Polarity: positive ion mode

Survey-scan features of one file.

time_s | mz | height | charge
1078 | 391.796 | 1.5e1 | -
1078 | 277.864 | 1.4e1 | -
1078 | 136.461 | 1.3e1 | -
1078 | 247.943 | 1.1e1 | -
1078 | 304.896 | 3.8e1 | -
1078 | 110.521 | 3.6e1 | -
1078 | 260.882 | 3.1e1 | -
1078 | 148.970 | 1.2e1 | -
1079 | 117.939 | 2.9e1 | -
1079 | 126.963 | 2.4e1 | -
1079 | 404.815 | 1.2e1 | -
1079 | 153.007 | 1.7e1 | -
1080 | 256.896 | 3.9e1 | -
1080 | 270.894 | 2.5e1 | -
1080 | 276.900 | 2.4e1 | -
1080 | 288.895 | 1.6e1 | -
1080 | 273.893 | 1.2e1 | -
1080 | 480.725 | 2.6e1 | -
1080 | 137.994 | 1.7e1 | -
1080 | 200.997 | 1.7e1 | -
1081 | 102.017 | 1.6e1 | -
1081 | 217.865 | 1.7e1 | -
1081 | 409.796 | 1.3e1 | -
1082 | 136.465 | 1.9e1 | -
1082 | 185.923 | 1.5e1 | -
1082 | 145.934 | 4.2e1 | -
1082 | 143.966 | 2.9e1 | -
1082 | 410.784 | 1.3e1 | -
1082 | 206.438 | 1.1e1 | -
1082 | 129.958 | 1.1e1 | -
1083 | 201.011 | 1.6e1 | -
1083 | 481.725 | 1.3e1 | -
1083 | 109.020 | 1.1e1 | -
1083 | 365.794 | 1.1e1 | -
1083 | 304.893 | 4.2e1 | -
1083 | 149.955 | 3.2e1 | -
1084 | 137.989 | 1.3e1 | -
1084 | 263.870 | 4.6e1 | -
1084 | 509.720 | 2.7e1 | -
1084 | 187.965 | 1.3e1 | -
1084 | 103.959 | 9.1e0 | -
1085 | 115.969 | 3.6e1 | -
1085 | 262.866 | 2.6e1 | -
1085 | 130.012 | 1.1e1 | -
1085 | 512.818 | 2.5e1 | -
1085 | 361.797 | 1.5e1 | -
1085 | 217.870 | 1.5e1 | -
1086 | 180.997 | 1.4e1 | -
1086 | 218.871 | 1.5e1 | -
1086 | 235.877 | 1.4e1 | -
1087 | 288.895 | 1.9e1 | -
1087 | 127.968 | 1.1e1 | -
1087 | 140.996 | 1.3e1 | -
1088 | 318.795 | 2.6e1 | -
1088 | 300.916 | 1.3e1 | -
1088 | 136.463 | 1.1e1 | -
1088 | 254.864 | 1.0e1 | -
1088 | 244.872 | 3.2e1 | -
1088 | 276.900 | 2.6e1 | -
1088 | 264.876 | 1.3e1 | -
1089 | 285.900 | 1.5e1 | -
1090 | 270.899 | 1.1e1 | -
1091 | 364.801 | 1.3e1 | -
1092 | 217.865 | 1.6e1 | -
1092 | 303.898 | 2.5e1 | -
1093 | 117.938 | 2.5e1 | -
1093 | 276.898 | 2.1e1 | -
1093 | 137.977 | 1.1e1 | -
1093 | 247.873 | 2.0e1 | -
1093 | 100.512 | 1.7e1 | -
1094 | 143.964 | 4.6e1 | -
1094 | 141.000 | 1.2e1 | -
1095 | 140.961 | 1.9e1 | -
1095 | 453.792 | 1.9e1 | -
1095 | 236.941 | 1.0e1 | -
1096 | 100.509 | 1.4e1 | -
1096 | 108.964 | 1.1e1 | -
1097 | 112.963 | 2.6e1 | -
1097 | 262.868 | 1.5e1 | -
1097 | 146.946 | 1.1e1 | -
1097 | 145.936 | 3.7e1 | -
1097 | 263.877 | 2.8e1 | -
1097 | 111.021 | 2.8e1 | -
1098 | 149.959 | 9.1e0 | -
1098 | 363.792 | 2.8e1 | -
1098 | 291.874 | 1.0e1 | -
1098 | 264.874 | 1.0e1 | -
1099 | 126.967 | 1.8e1 | -
1099 | 275.896 | 1.8e1 | -
1100 | 453.785 | 1.6e1 | -
1100 | 146.939 | 1.4e1 | -
1100 | 125.970 | 1.2e1 | -
1101 | 408.794 | 3.8e1 | -
1101 | 303.890 | 2.0e1 | -
1101 | 131.933 | 9.1e0 | -
1102 | 287.887 | 3.4e1 | -
1103 | 108.964 | 1.0e1 | -
1104 | 141.000 | 1.2e1 | -
1104 | 244.879 | 1.2e1 | -
1105 | 112.957 | 2.0e1 | -
